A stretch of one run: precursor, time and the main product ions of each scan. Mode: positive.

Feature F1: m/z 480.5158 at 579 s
480.513 999
419.237 89
411.217 96
337.105 251
327.842 101
318.721 102
309.173 101
300.942 90
268.986 97
256.266 134
255.213 104
255.007 109
253.103 94
243.004 107
228.236 230
217.080 94
216.076 102
203.031 99
191.128 87
148.011 127
139.079 92
132.094 137

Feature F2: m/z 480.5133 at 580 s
480.514 999
478.301 96
425.089 104
398.184 122
337.109 313
295.142 106
284.297 145
284.181 101
257.268 96
256.265 136
253.093 102
249.149 106
242.852 141
228.236 214
184.895 120
175.124 101
162.054 106
137.087 99
130.128 123
124.971 112
123.041 117
88.035 94

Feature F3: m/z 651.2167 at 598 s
461.304 100
453.076 112
424.335 101
423.324 92
394.847 100
365.144 101
338.111 170
337.168 100
337.107 999
335.709 95
325.887 95
321.256 98
311.130 112
306.888 101
283.266 122
265.165 89
252.878 97
213.016 89
197.079 108
114.029 103
109.105 105
82.948 111

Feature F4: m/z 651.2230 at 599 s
649.309 105
565.260 107
508.001 103
445.358 103
417.195 113
415.314 125
374.137 113
365.178 117
364.962 117
339.109 117
339.047 125
338.104 187
337.104 999
323.888 129
284.309 129
281.057 109
233.043 117
216.889 117
213.045 105
190.022 129
176.135 113
163.075 103

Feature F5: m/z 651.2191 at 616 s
649.474 90
541.173 96
439.258 102
400.014 85
387.171 99
361.223 106
357.139 80
348.949 82
338.107 219
337.103 999
322.055 118
256.122 96
254.055 82
229.139 86
226.956 90
195.978 96
175.034 83
147.019 95
143.916 85
123.047 107
120.968 93
90.979 92

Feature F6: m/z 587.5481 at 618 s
587.547 999
441.243 109
431.204 113
368.166 117
337.113 119
322.058 134
283.260 193
279.087 134
275.044 109
261.150 136
226.950 111
211.004 109
206.001 150
203.062 111
197.087 129
191.034 107
177.054 111
165.094 130
158.968 119
148.013 132
131.072 107
56.080 136

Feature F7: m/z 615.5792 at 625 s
615.581 999
613.332 237
612.951 126
558.987 135
498.024 135
436.853 142
395.282 149
346.239 129
322.001 131
313.269 126
262.924 135
241.157 179
240.879 168
227.199 140
218.924 186
216.923 269
193.114 126
160.045 147
158.017 145
123.039 124
105.072 126
80.948 129

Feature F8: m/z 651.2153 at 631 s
499.368 107
450.388 102
419.124 131
363.372 111
343.213 127
343.055 105
338.108 169
337.103 999
319.147 123
284.925 115
282.271 105
255.270 135
244.866 113
242.028 102
238.123 109
196.870 109
196.131 105
189.026 102
185.148 121
171.106 107
122.097 141
117.058 100

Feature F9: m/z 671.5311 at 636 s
671.534 999
669.670 120
636.877 152
420.902 114
383.783 118
383.161 120
359.175 173
312.300 146
285.144 131
280.114 144
278.161 139
258.019 112
255.121 133
233.936 122
209.077 180
205.201 120
184.044 125
175.139 141
133.094 150
117.093 127
112.080 127
87.045 152

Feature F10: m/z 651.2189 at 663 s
527.389 115
433.213 117
388.960 138
348.982 110
340.354 111
338.116 140
337.103 999
335.232 110
328.237 117
262.952 110
253.982 110
251.817 144
248.992 117
246.942 135
236.238 442
233.028 121
232.976 110
216.920 117
200.957 111
167.048 125
162.051 234
123.041 129

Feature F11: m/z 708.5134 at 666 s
666.457 112
664.456 334
663.453 667
609.404 370
608.397 250
607.396 999
576.946 109
553.507 123
552.335 352
551.328 845
535.331 107
521.114 125
496.272 172
495.264 281
381.218 107
371.155 107
368.880 136
361.118 114
301.898 114
299.980 120
285.141 111
175.041 125

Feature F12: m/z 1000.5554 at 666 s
735.131 41
727.450 41
699.333 54
685.439 199
544.671 130
526.783 42
498.890 49
445.119 59
391.038 41
341.199 41
340.241 46
340.122 56
339.109 54
338.107 214
337.106 999
263.882 41
259.128 46
202.033 45
162.999 42

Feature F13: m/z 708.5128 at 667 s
665.462 145
664.471 366
663.454 523
608.400 400
607.390 549
553.345 295
552.332 342
551.331 999
533.172 185
496.271 557
495.271 340
440.198 152
438.784 162
421.266 155
383.157 169
291.154 145
271.129 159
226.954 136
223.886 155
198.091 200
181.082 138
147.007 157

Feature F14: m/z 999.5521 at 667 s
802.603 78
686.437 102
685.432 202
613.671 82
595.073 78
577.257 91
536.302 84
483.900 88
426.940 91
340.256 78
338.110 386
337.157 112
337.107 999
335.187 100
327.037 81
300.981 80
300.039 80
270.795 77
268.957 77
265.253 87
258.021 106
153.057 80

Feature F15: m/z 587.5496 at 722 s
587.552 999
585.485 134
548.206 132
519.273 141
459.327 271
459.287 143
365.197 146
353.180 141
323.044 132
287.094 137
286.956 150
269.250 146
263.961 262
255.238 132
255.118 148
243.943 141
231.054 132
216.921 476
200.954 155
191.111 150
155.073 148
148.014 143

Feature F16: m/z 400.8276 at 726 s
399.309 999
399.214 427
340.325 155
311.291 153
301.145 134
283.260 136
271.204 145
257.119 160
243.075 169
227.028 134
223.095 141
219.146 172
209.097 126
206.961 129
191.078 165
190.016 270
175.045 150
164.155 134
131.075 157
105.006 124
102.070 150
90.978 165

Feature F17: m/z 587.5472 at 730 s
587.550 999
558.536 140
531.025 135
458.351 144
428.691 142
349.090 140
337.362 135
328.919 142
282.298 152
267.121 142
233.023 132
230.004 159
216.930 137
190.021 132
177.089 135
166.105 142
164.084 173
150.940 135
148.025 154
145.028 147
120.988 140
101.072 147

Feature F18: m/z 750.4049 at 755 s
712.377 138
711.379 486
710.381 553
709.380 999
591.005 136
510.564 138
508.893 125
445.219 105
410.894 106
399.280 103
383.149 108
342.864 103
306.985 101
302.972 108
294.937 105
242.935 115
234.222 112
226.956 183
216.921 366
197.076 125
192.035 110
109.105 101

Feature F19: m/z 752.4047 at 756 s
749.532 84
713.398 90
712.386 334
711.382 826
710.386 452
709.383 999
631.446 94
545.023 83
445.203 83
412.859 84
313.083 94
298.026 91
270.985 101
255.058 93
233.022 87
232.898 87
231.208 94
226.955 130
216.923 164
213.774 91
147.070 86
121.994 98

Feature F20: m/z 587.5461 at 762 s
587.545 999
519.285 177
459.315 242
408.057 155
342.848 231
324.009 158
282.996 169
280.999 175
272.140 163
270.967 175
263.049 155
251.173 214
236.998 169
235.050 155
218.920 276
217.050 208
191.023 172
170.086 175
142.976 172
137.065 166
133.089 152
104.011 200

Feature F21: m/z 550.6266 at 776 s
550.623 999
536.535 86
327.226 96
315.962 78
312.073 80
296.304 89
292.046 81
286.982 80
283.308 81
282.287 78
216.941 154
208.003 105
203.952 78
196.103 100
189.165 78
169.105 80
151.081 84
150.939 78
147.016 106
132.993 75
90.977 130
85.099 93

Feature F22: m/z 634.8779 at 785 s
536.343 130
535.337 345
364.795 141
362.931 271
360.185 165
358.154 150
349.142 137
322.169 154
301.210 143
274.886 141
242.044 130
236.983 128
226.952 999
216.920 340
201.028 126
199.826 186
181.880 139
174.942 128
163.014 126
158.967 330
90.978 145
80.947 152

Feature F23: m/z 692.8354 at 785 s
503.325 143
463.240 170
429.901 143
406.990 143
374.902 184
371.157 165
362.923 359
361.854 136
284.909 260
266.859 182
263.946 148
250.881 170
229.959 143
226.952 698
216.925 999
208.890 227
158.968 189
154.096 146
138.094 175
129.987 148
90.978 146
83.948 160

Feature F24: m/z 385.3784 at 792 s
345.153 83
326.317 73
325.329 216
324.329 999
309.120 88
267.262 88
264.127 94
248.084 111
237.112 78
217.103 104
212.074 75
209.091 117
204.202 77
202.072 92
198.964 92
191.097 107
189.116 104
187.101 92
178.133 80
109.107 126
95.088 75
82.942 109

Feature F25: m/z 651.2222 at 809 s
620.811 95
606.825 89
572.899 121
567.980 91
559.706 95
553.796 91
539.796 87
513.338 97
498.845 115
462.787 95
461.808 132
435.927 108
380.977 84
375.052 119
339.102 138
337.201 149
337.144 117
337.106 999
329.186 136
202.021 89
194.942 84
169.020 119

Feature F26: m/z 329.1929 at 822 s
278.888 55
251.915 104
250.941 89
233.152 84
227.100 102
225.053 118
214.932 124
197.031 118
191.048 62
178.140 109
149.060 628
148.912 109
147.951 84
145.898 104
137.100 75
115.062 87
107.090 140
106.040 135
105.037 999

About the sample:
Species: Porites
Acquired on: maXis
Study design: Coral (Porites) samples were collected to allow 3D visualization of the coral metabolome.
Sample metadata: material: coral tissue
Dataset: 3D Coral Metabolomics
Accession: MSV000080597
